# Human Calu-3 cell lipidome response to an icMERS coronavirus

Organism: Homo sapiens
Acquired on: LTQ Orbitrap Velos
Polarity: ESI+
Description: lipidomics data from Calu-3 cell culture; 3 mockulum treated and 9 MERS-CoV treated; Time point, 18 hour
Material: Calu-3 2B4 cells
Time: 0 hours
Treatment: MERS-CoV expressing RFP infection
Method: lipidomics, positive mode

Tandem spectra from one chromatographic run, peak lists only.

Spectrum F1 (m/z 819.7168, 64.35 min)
[183.9691, 999];
[184.9607, 262];
[185.9604, 85];
[801.7703, 127];
[819.7285, 95]

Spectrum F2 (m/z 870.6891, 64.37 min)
[183.9524, 999];
[606.4463, 42];
[685.6894, 58];
[810.6007, 76];
[811.6651, 83];
[827.6398, 113];
[852.8712, 66]

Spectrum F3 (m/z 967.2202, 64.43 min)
[147.0654, 397];
[149.0446, 868];
[150.0435, 78];
[151.0417, 59];
[167.0552, 89];
[207.0319, 126];
[221.0842, 808];
[222.0851, 176];
[223.0803, 157];
[225.0425, 218];
[239.0949, 184];
[281.0499, 220];
[282.0521, 81];
[283.0474, 55];
[299.0617, 134];
[341.0187, 113];
[343.0182, 57];
[355.0681, 60];
[359.0287, 60];
[400.9823, 121];
[402.9814, 88];
[460.9506, 198];
[461.9490, 109];
[462.9491, 172];
[474.9990, 62];
[477.0014, 74];
[534.9706, 202];
[535.9695, 194];
[536.9677, 319];
[594.9347, 220];
[595.9366, 199];
[596.9337, 536];
[610.9875, 71];
[668.9548, 238];
[669.9537, 299];
[670.9539, 999]

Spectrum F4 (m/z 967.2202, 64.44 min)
[847.1250, 143];
[934.4113, 171];
[935.1818, 999];
[949.9615, 59];
[951.1671, 548]

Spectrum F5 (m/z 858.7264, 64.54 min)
[184.0108, 124];
[385.3088, 40];
[465.2886, 51];
[474.4539, 241];
[480.0849, 64];
[496.4890, 74];
[659.6759, 84];
[673.6713, 155];
[717.7157, 224];
[735.6209, 116];
[771.4283, 144];
[798.6695, 121];
[799.6232, 170];
[815.7034, 999];
[816.8146, 102];
[840.1804, 59];
[840.8454, 352];
[841.8249, 75]

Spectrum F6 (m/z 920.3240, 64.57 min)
[237.0421, 181];
[355.1214, 90];
[607.1844, 68];
[735.5469, 51];
[758.7886, 44];
[827.8774, 55];
[829.2260, 999];
[832.5010, 56];
[837.7809, 41];
[838.7371, 93];
[860.7223, 203];
[861.7216, 62];
[901.7495, 208];
[902.7281, 255]

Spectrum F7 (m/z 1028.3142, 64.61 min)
[237.0790, 999];
[238.0795, 239];
[239.0756, 162];
[311.0976, 46]

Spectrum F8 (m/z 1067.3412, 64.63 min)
[329.1588, 160];
[388.0606, 232];
[389.0836, 242];
[390.1381, 254];
[459.3401, 498];
[460.2209, 271];
[461.2696, 371];
[619.7789, 170];
[727.6107, 446];
[757.6149, 221];
[759.8559, 333];
[783.3331, 211];
[816.0542, 194];
[823.6552, 304];
[825.6689, 139];
[851.7106, 176];
[881.8464, 139];
[900.5645, 164];
[906.0897, 191];
[924.6627, 146];
[943.7083, 141];
[951.2022, 172];
[964.4623, 287];
[979.0033, 789];
[983.2953, 140];
[985.7827, 254];
[1004.7904, 199];
[1006.1943, 156];
[1007.2547, 567];
[1007.9160, 326];
[1023.7328, 208];
[1028.5898, 191];
[1035.4485, 175];
[1048.9209, 516];
[1049.9860, 999];
[1058.9501, 210]

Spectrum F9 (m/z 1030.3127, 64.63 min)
[163.0603, 41];
[207.0684, 59];
[223.0634, 81];
[237.0789, 999];
[238.0794, 425];
[239.0754, 414];
[240.0768, 78]

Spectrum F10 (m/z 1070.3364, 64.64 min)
[266.9977, 317];
[269.0886, 96];
[281.0592, 481];
[285.0125, 130];
[297.0862, 106];
[324.9012, 114];
[327.1741, 74];
[341.0472, 333];
[355.1475, 935];
[359.1659, 131];
[371.0954, 972];
[415.0834, 142];
[429.1049, 653];
[439.3973, 67];
[445.1369, 999];
[503.2801, 189];
[519.1141, 223];
[535.3209, 138];
[744.8317, 57];
[763.6308, 116];
[783.7807, 91];
[852.7495, 59];
[872.2464, 61];
[900.0327, 71];
[909.7233, 80];
[939.0292, 55];
[966.1937, 106];
[981.9448, 224];
[987.0494, 60];
[993.8132, 90];
[997.0817, 106];
[1007.9008, 104];
[1010.0886, 91];
[1026.8020, 58];
[1051.7401, 146];
[1052.8295, 443]

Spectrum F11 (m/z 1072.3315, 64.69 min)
[266.9305, 257];
[269.0322, 185];
[281.0325, 401];
[282.0732, 110];
[326.9973, 124];
[341.0499, 592];
[342.1074, 221];
[342.9708, 134];
[355.1094, 999];
[356.0927, 386];
[357.0753, 247];
[359.2087, 98];
[360.3260, 115];
[371.1238, 921];
[372.1107, 361];
[373.0401, 466];
[429.1263, 466];
[430.1370, 140];
[431.0799, 168];
[445.3098, 573];
[446.1731, 479];
[447.0045, 346];
[466.2913, 102];
[519.4374, 171];
[520.1797, 325];
[521.3416, 246];
[712.5281, 127];
[854.8225, 108];
[969.6446, 153];
[983.8986, 118];
[985.0399, 116];
[987.8236, 203];
[1012.8246, 255];
[1027.9799, 102];
[1053.9542, 513];
[1054.9282, 271]

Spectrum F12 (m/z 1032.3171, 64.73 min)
[238.9961, 30];
[982.3312, 109];
[983.2585, 710];
[1032.3162, 999]

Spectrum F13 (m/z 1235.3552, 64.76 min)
[266.9335, 64];
[280.9717, 90];
[299.0690, 42];
[325.0567, 84];
[327.0469, 76];
[341.2001, 89];
[343.0449, 70];
[355.0655, 262];
[356.1327, 60];
[429.2560, 353];
[430.2075, 206];
[443.2439, 67];
[503.1716, 204];
[504.1943, 52];
[521.2289, 53];
[611.5418, 60];
[862.9550, 64];
[948.0027, 95];
[1015.0618, 48];
[1171.2538, 65];
[1185.6382, 42];
[1187.2203, 999];
[1200.1318, 51];
[1201.3328, 168];
[1218.0334, 74];
[1219.0591, 70]

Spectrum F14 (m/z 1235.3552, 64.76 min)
[281.0514, 62];
[282.0497, 69];
[296.2233, 170];
[299.0875, 72];
[325.0654, 238];
[328.1062, 65];
[342.1360, 85];
[355.1731, 449];
[429.1436, 464];
[430.0722, 260];
[430.7891, 114];
[445.1164, 101];
[503.1910, 226];
[504.2841, 293];
[562.5301, 81];
[577.1538, 152];
[652.3862, 84];
[739.8491, 155];
[783.7003, 118];
[860.7019, 83];
[861.5497, 258];
[881.7969, 88];
[954.6674, 60];
[955.5932, 130];
[994.9814, 84];
[1039.1154, 59];
[1095.9015, 72];
[1169.3068, 78];
[1170.3795, 83];
[1175.0906, 250];
[1184.0657, 212];
[1185.6218, 877];
[1186.3314, 999];
[1186.9515, 45];
[1200.3457, 326];
[1218.0900, 420]

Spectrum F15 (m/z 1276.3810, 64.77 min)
[349.8879, 403];
[455.4694, 300];
[553.4453, 269];
[653.8459, 781];
[668.8483, 302];
[688.4160, 343];
[694.5602, 139];
[798.8044, 281];
[815.6712, 357];
[866.8412, 388];
[939.6726, 380];
[951.7549, 184];
[983.0945, 303];
[992.8223, 343];
[1013.0900, 425];
[1026.2389, 305];
[1063.1572, 400];
[1066.1387, 418];
[1101.1184, 999];
[1115.1980, 173];
[1152.9668, 529];
[1173.0161, 243];
[1176.0138, 370];
[1188.1631, 311];
[1189.3348, 896];
[1192.8390, 182];
[1196.7726, 630];
[1215.2749, 615];
[1217.0165, 999];
[1218.0294, 310];
[1220.3621, 254];
[1230.3864, 360];
[1233.2050, 629];
[1241.8499, 418];
[1259.3601, 816];
[1260.4819, 683]

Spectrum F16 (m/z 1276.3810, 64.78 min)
[295.8965, 269];
[502.9003, 209];
[574.4808, 232];
[608.3687, 234];
[614.8422, 177];
[625.0037, 196];
[637.7315, 193];
[641.3098, 205];
[728.7855, 208];
[766.4105, 162];
[782.8397, 231];
[800.6309, 158];
[825.8963, 165];
[827.8082, 166];
[839.4949, 159];
[916.7631, 245];
[917.5438, 157];
[965.3758, 175];
[973.0018, 151];
[1025.9867, 193];
[1046.6974, 150];
[1078.9130, 248];
[1085.1549, 267];
[1089.3872, 580];
[1099.9565, 324];
[1114.7057, 153];
[1159.6521, 291];
[1188.3131, 999];
[1203.4712, 215];
[1216.1315, 251];
[1217.0635, 289];
[1217.8842, 169];
[1241.4913, 271];
[1246.8578, 471];
[1258.2098, 178];
[1268.0151, 400]

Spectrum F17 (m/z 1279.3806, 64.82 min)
[450.2104, 182];
[469.3474, 123];
[597.9308, 149];
[625.3154, 152];
[626.4698, 92];
[652.6373, 333];
[670.2648, 350];
[702.4367, 193];
[730.5983, 104];
[766.8845, 214];
[807.4397, 279];
[825.7235, 126];
[838.0448, 115];
[840.6965, 271];
[851.9303, 311];
[881.8072, 160];
[913.9457, 104];
[960.8643, 212];
[972.7922, 239];
[1024.3296, 221];
[1052.9133, 115];
[1074.8573, 232];
[1085.9159, 174];
[1102.1377, 95];
[1104.0555, 115];
[1116.1541, 186];
[1117.1860, 571];
[1175.2982, 133];
[1189.7153, 208];
[1191.3092, 999];
[1215.9296, 108];
[1219.6812, 276];
[1221.7490, 134];
[1236.3527, 441];
[1248.5522, 135];
[1261.9980, 271]

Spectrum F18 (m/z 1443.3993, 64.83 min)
[95.0859, 52];
[198.9739, 221];
[272.8412, 43];
[278.9404, 999];
[296.9507, 570];
[421.9505, 45];
[428.4232, 55];
[435.1930, 51];
[455.4512, 48];
[547.4751, 144];
[573.4866, 289];
[575.5046, 260];
[601.5170, 180];
[604.9749, 57];
[621.9561, 46];
[690.2435, 50];
[703.0865, 46];
[715.4229, 59];
[717.4507, 72];
[743.4499, 83];
[764.2269, 49];
[783.0612, 49];
[825.4033, 62];
[843.4240, 139];
[851.4138, 97];
[853.4331, 112];
[853.9721, 50];
[869.4344, 262];
[871.4492, 172];
[879.4597, 67];
[897.4514, 116];
[898.4493, 65];
[1109.0940, 46];
[1340.4913, 57]

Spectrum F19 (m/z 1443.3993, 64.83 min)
[341.1695, 49];
[355.0898, 148];
[356.0876, 130];
[357.1145, 58];
[429.1021, 229];
[430.1574, 94];
[431.1303, 53];
[503.1258, 145];
[504.3174, 62];
[573.5981, 79];
[575.5978, 84];
[576.7087, 61];
[602.5126, 50];
[825.5073, 285];
[826.5038, 60];
[843.5015, 528];
[844.4680, 138];
[851.4689, 686];
[852.4399, 268];
[853.5348, 565];
[854.4766, 190];
[869.5159, 892];
[870.4807, 411];
[871.4484, 999];
[872.5546, 427];
[879.4087, 332];
[880.4950, 130];
[897.4633, 617];
[898.5220, 239];
[1189.7417, 125];
[1190.6511, 50];
[1407.3090, 64];
[1408.1918, 174];
[1409.1973, 566];
[1425.8910, 95];
[1426.9692, 52]

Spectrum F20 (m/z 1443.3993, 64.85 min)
[135.1158, 62];
[156.8088, 64];
[172.0269, 63];
[198.9728, 183];
[212.7749, 58];
[278.9402, 999];
[296.9511, 495];
[345.9720, 70];
[359.7857, 66];
[465.0663, 72];
[547.4728, 187];
[558.7498, 59];
[573.4857, 300];
[575.5035, 282];
[601.5204, 128];
[690.8027, 64];
[715.4225, 95];
[717.4397, 81];
[799.9844, 62];
[843.4131, 127];
[853.4446, 100];
[869.4305, 185];
[871.4436, 215];
[879.4661, 83];
[897.4677, 156];
[916.7756, 81];
[991.3735, 60];
[1055.9730, 73];
[1099.0020, 70]

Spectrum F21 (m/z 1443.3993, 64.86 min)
[340.9943, 55];
[354.9932, 222];
[356.0289, 96];
[429.0695, 260];
[430.0467, 95];
[445.0875, 65];
[503.1088, 103];
[504.0947, 56];
[547.4453, 53];
[573.5309, 110];
[575.4868, 112];
[601.5574, 56];
[715.5722, 55];
[717.5131, 46];
[825.4880, 387];
[843.4082, 585];
[851.4381, 598];
[853.4307, 521];
[869.4470, 999];
[870.7866, 44];
[871.4628, 999];
[879.4550, 405];
[897.5333, 710];
[1163.6630, 45];
[1189.7267, 98];
[1406.6721, 105];
[1408.1228, 620];
[1426.0286, 49]

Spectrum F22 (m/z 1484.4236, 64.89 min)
[758.6610, 502];
[791.6043, 314];
[799.6887, 983];
[849.2271, 334];
[861.3787, 261];
[866.4531, 398];
[878.6671, 319];
[883.4646, 409];
[884.6125, 999];
[885.5265, 135];
[895.7183, 628];
[897.5085, 826];
[903.0491, 784];
[911.5513, 133];
[922.6113, 154];
[937.6075, 551];
[994.5253, 149];
[1359.6960, 400];
[1396.2778, 616];
[1398.1091, 242];
[1448.3529, 487];
[1466.4926, 885];
[1467.2375, 505]

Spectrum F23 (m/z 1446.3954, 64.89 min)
[355.0744, 210];
[356.1452, 115];
[429.1611, 115];
[430.2145, 235];
[431.1334, 107];
[503.1716, 132];
[504.2480, 96];
[573.6173, 199];
[575.6243, 195];
[576.6306, 115];
[599.6493, 233];
[821.6718, 111];
[843.5753, 113];
[844.4535, 185];
[845.6364, 303];
[846.9719, 111];
[847.6545, 489];
[848.7151, 184];
[849.6484, 376];
[852.6190, 229];
[853.6282, 331];
[854.6036, 217];
[855.6415, 224];
[869.5778, 127];
[870.5260, 183];
[871.5725, 999];
[872.6099, 434];
[873.5209, 768];
[874.6295, 241];
[875.6619, 165];
[897.5779, 125];
[898.6321, 303];
[899.5436, 185];
[1409.7576, 107];
[1410.7424, 455];
[1411.4932, 379]

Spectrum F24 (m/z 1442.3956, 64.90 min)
[325.0831, 56];
[340.9973, 234];
[355.0121, 638];
[371.2017, 139];
[429.1422, 582];
[445.2523, 154];
[503.2252, 437];
[651.4546, 68];
[825.5886, 57];
[847.5842, 80];
[848.5288, 111];
[849.6724, 219];
[850.7382, 100];
[851.6884, 158];
[852.9629, 83];
[869.6670, 237];
[870.6083, 57];
[871.5543, 100];
[873.5682, 83];
[875.5204, 132];
[876.5239, 56];
[877.6672, 202];
[895.6124, 146];
[897.5507, 96];
[902.6154, 82];
[903.5282, 92];
[1159.8462, 105];
[1187.8464, 95];
[1188.7073, 110];
[1237.5508, 77];
[1238.2179, 67];
[1354.1118, 94];
[1382.2318, 59];
[1405.8300, 304];
[1406.6809, 550];
[1407.3683, 999]

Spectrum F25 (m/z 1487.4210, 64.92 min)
[388.1800, 118];
[748.5940, 76];
[762.0949, 172];
[765.6749, 58];
[824.7365, 292];
[842.4877, 69];
[856.5615, 85];
[875.6211, 232];
[879.6583, 73];
[883.4825, 212];
[887.7095, 110];
[894.0219, 115];
[915.5315, 83];
[917.3698, 204];
[918.8916, 101];
[920.5281, 84];
[948.8826, 229];
[964.1208, 197];
[1014.8069, 267];
[1081.8489, 62];
[1119.0730, 196];
[1189.9705, 122];
[1227.3019, 236];
[1241.0565, 96];
[1242.0776, 265];
[1339.3964, 252];
[1355.2831, 102];
[1378.0560, 101];
[1383.1749, 453];
[1384.2191, 425];
[1400.2356, 243];
[1432.5614, 134];
[1453.3040, 212];
[1455.0851, 134];
[1469.3160, 999];
[1471.4291, 466]

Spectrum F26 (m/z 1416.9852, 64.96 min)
[521.5183, 90];
[547.6912, 130];
[748.6528, 66];
[799.4868, 157];
[817.5342, 227];
[825.5767, 809];
[827.6289, 83];
[828.7623, 68];
[843.5240, 999];
[845.5765, 215];
[851.6367, 203];
[853.5505, 787];
[869.5916, 259];
[871.0458, 244];
[871.6578, 850];
[879.5717, 122];
[897.6217, 225];
[1151.0823, 69];
[1188.2825, 148];
[1217.2771, 65];
[1224.0210, 72];
[1229.2505, 59];
[1262.1726, 143];
[1276.0873, 282];
[1327.2975, 71];
[1328.3688, 89];
[1332.4071, 64];
[1343.0789, 136];
[1357.2581, 146];
[1366.2920, 64];
[1372.4135, 64];
[1382.5488, 76];
[1398.3082, 243];
[1399.3038, 341];
[1400.1848, 89];
[1408.5610, 73]

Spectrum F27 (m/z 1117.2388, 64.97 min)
[483.4973, 201];
[507.5313, 158];
[508.5576, 142];
[536.3217, 154];
[608.7939, 169];
[622.8612, 411];
[646.7944, 141];
[753.6017, 141];
[824.7468, 155];
[839.9863, 337];
[865.4459, 179];
[923.9722, 265];
[944.9508, 173];
[992.1504, 224];
[995.3217, 764];
[1000.2833, 189];
[1008.0250, 237];
[1009.3675, 139];
[1010.4661, 386];
[1011.2666, 999];
[1012.7316, 150];
[1025.9443, 173];
[1030.3595, 341];
[1033.3141, 212];
[1039.3284, 205];
[1056.6924, 165];
[1057.7706, 296];
[1058.8444, 604];
[1060.6187, 324];
[1065.2838, 157];
[1070.2081, 156];
[1073.1085, 150];
[1083.0931, 557];
[1088.0807, 234];
[1100.0657, 999];
[1101.0432, 912]

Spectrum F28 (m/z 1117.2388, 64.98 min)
[388.1276, 115];
[454.3007, 120];
[459.3227, 148];
[489.5080, 116];
[491.4455, 161];
[513.4367, 150];
[523.8558, 142];
[536.7448, 117];
[605.8095, 148];
[664.5071, 138];
[746.2868, 133];
[774.6286, 136];
[782.6725, 127];
[817.8124, 124];
[831.6738, 179];
[870.1424, 143];
[877.7759, 271];
[894.4406, 124];
[923.2901, 146];
[940.9162, 174];
[969.1879, 122];
[977.0330, 148];
[993.3782, 191];
[994.2841, 713];
[1010.2728, 606];
[1029.1946, 999];
[1032.6375, 290];
[1043.1582, 160];
[1057.2858, 539];
[1058.1339, 400];
[1058.9686, 241];
[1059.9429, 191];
[1073.1134, 180];
[1082.4180, 345];
[1099.1923, 873];
[1100.1279, 809]

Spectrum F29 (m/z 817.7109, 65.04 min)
[184.0147, 999];
[676.7067, 269];
[799.7843, 111]

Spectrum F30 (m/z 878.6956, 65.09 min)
[184.0023, 999];
[737.7214, 468];
[817.7425, 56];
[818.6741, 506];
[819.6835, 442];
[860.8353, 44]

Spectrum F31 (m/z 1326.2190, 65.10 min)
[492.4901, 150];
[656.3763, 256];
[803.6191, 100];
[816.7418, 113];
[855.8060, 102];
[904.8951, 94];
[987.9517, 93];
[1014.9319, 98];
[1019.9633, 102];
[1100.0966, 166];
[1126.1479, 114];
[1130.3252, 144];
[1153.3182, 136];
[1167.9224, 141];
[1188.0138, 357];
[1196.9674, 147];
[1202.1736, 123];
[1204.0214, 337];
[1220.0691, 352];
[1222.9703, 122];
[1228.0746, 92];
[1237.1499, 106];
[1248.9691, 99];
[1251.9568, 119];
[1262.2333, 177];
[1263.8088, 143];
[1267.2388, 262];
[1268.9377, 124];
[1271.4979, 218];
[1276.1289, 944];
[1283.4844, 104];
[1291.2126, 257];
[1292.2155, 495];
[1309.1753, 999];
[1310.2476, 345];
[1310.9840, 92]

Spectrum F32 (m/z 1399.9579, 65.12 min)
[337.1853, 170];
[445.3692, 183];
[547.4772, 173];
[548.4575, 175];
[549.8195, 153];
[573.4272, 396];
[575.6312, 196];
[576.7338, 270];
[601.5750, 267];
[739.6675, 189];
[797.6852, 148];
[822.6548, 311];
[823.7517, 693];
[824.5652, 454];
[847.6650, 158];
[849.3118, 166];
[850.6132, 196];
[851.4916, 222];
[852.6556, 325];
[1059.8105, 177];
[1089.0129, 153];
[1255.7817, 173];
[1293.1508, 336];
[1297.7903, 246];
[1311.3193, 141];
[1312.1787, 282];
[1313.9808, 217];
[1335.0831, 415];
[1337.0234, 212];
[1340.2650, 399];
[1351.3118, 333];
[1365.1609, 239];
[1378.6349, 168];
[1381.9486, 999];
[1382.7926, 414];
[1383.4851, 515]

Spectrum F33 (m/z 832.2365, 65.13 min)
[147.0655, 115];
[149.0447, 254];
[207.0320, 73];
[221.0842, 463];
[225.0426, 139];
[239.0948, 114];
[266.9987, 123];
[281.0508, 476];
[285.0093, 151];
[299.0612, 267];
[326.9653, 62];
[341.0173, 266];
[344.9758, 56];
[355.0693, 999];
[359.0281, 146];
[400.9840, 121];
[415.0363, 235];
[429.0881, 60]

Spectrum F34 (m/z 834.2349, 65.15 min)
[147.0654, 205];
[149.0446, 424];
[207.0320, 126];
[221.0840, 736];
[222.0844, 161];
[223.0804, 158];
[225.0425, 207];
[239.0946, 185];
[266.9986, 185];
[281.0507, 609];
[282.0512, 215];
[283.0479, 237];
[285.0092, 210];
[286.0095, 67];
[287.0070, 68];
[299.0609, 309];
[300.0616, 111];
[301.0590, 118];
[326.9630, 67];
[341.0170, 293];
[342.0179, 120];
[343.0145, 173];
[344.9761, 61];
[355.0692, 999];
[356.0698, 529];
[357.0670, 684];
[359.0281, 138];
[360.0275, 65];
[361.0258, 97];
[400.9835, 100];
[401.9845, 67];
[402.9812, 93];
[415.0353, 173];
[416.0367, 129];
[417.0336, 222];
[431.0857, 56]

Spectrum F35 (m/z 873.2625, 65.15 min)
[184.0588, 759];
[185.0593, 325];
[441.2715, 97];
[450.2779, 130];
[506.4751, 101];
[530.9307, 102];
[532.4346, 86];
[548.3459, 124];
[575.4556, 152];
[576.4445, 86];
[589.7028, 81];
[599.5718, 746];
[603.6461, 148];
[629.7999, 114];
[652.8586, 93];
[684.8040, 134];
[687.7448, 999];
[688.7218, 174];
[699.6389, 97];
[723.1415, 105];
[731.7826, 112];
[732.8328, 205];
[755.8671, 150];
[763.8886, 137];
[771.5824, 108];
[772.4346, 121];
[785.1434, 124];
[811.0092, 103];
[812.8371, 204];
[813.7709, 682];
[814.7206, 511];
[829.7856, 323];
[831.8441, 85];
[837.9106, 112];
[854.9851, 838];
[855.9638, 394]

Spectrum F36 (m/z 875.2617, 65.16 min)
[601.6401, 259];
[610.3731, 42];
[689.7376, 96];
[690.7028, 122];
[733.7294, 142];
[774.6108, 62];
[815.6018, 999];
[816.6755, 594];
[831.7811, 97];
[856.9408, 48]

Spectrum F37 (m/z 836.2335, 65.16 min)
[147.0654, 468];
[149.0446, 999];
[149.0619, 175];
[150.0438, 210];
[151.0414, 361];
[207.0317, 190];
[221.0841, 985];
[222.0849, 460];
[223.0805, 592];
[225.0427, 361];
[227.0388, 200];
[239.0949, 247];
[266.9988, 321];
[267.9989, 222];
[268.9959, 307];
[281.0508, 809];
[282.0511, 552];
[283.0479, 875];
[284.0482, 170];
[285.0094, 439];
[286.0093, 260];
[287.0064, 437];
[299.0611, 433];
[300.0615, 263];
[301.0586, 444];
[328.9628, 249];
[341.0155, 272];
[342.0173, 242];
[343.0150, 454];
[355.0692, 473];
[356.0698, 423];
[357.0674, 790];
[358.0673, 369];
[359.0616, 248];
[361.0253, 264];
[402.9818, 246]

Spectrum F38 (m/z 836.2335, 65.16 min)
[266.9677, 78];
[267.9710, 44];
[269.0522, 96];
[281.0357, 179];
[282.0462, 111];
[283.0477, 181];
[284.0197, 53];
[285.0083, 56];
[343.0193, 45];
[355.0764, 468];
[356.0886, 490];
[357.0738, 999];
[358.0722, 349];
[359.0674, 291];
[430.1403, 47];
[431.1072, 101];
[432.1512, 60];
[433.1215, 52];
[504.1397, 41];
[505.1256, 149];
[506.1257, 93];
[507.1412, 115];
[581.1655, 41];
[792.6342, 107];
[819.1144, 81]

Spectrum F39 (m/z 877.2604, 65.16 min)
[146.9816, 240];
[184.0729, 999];
[671.6321, 110];
[693.6143, 109];
[694.6207, 43];
[817.6076, 236];
[818.6103, 107]

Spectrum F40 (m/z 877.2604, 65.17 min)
[602.5581, 51];
[735.6935, 66];
[817.6616, 999];
[818.7505, 469];
[833.7144, 53]
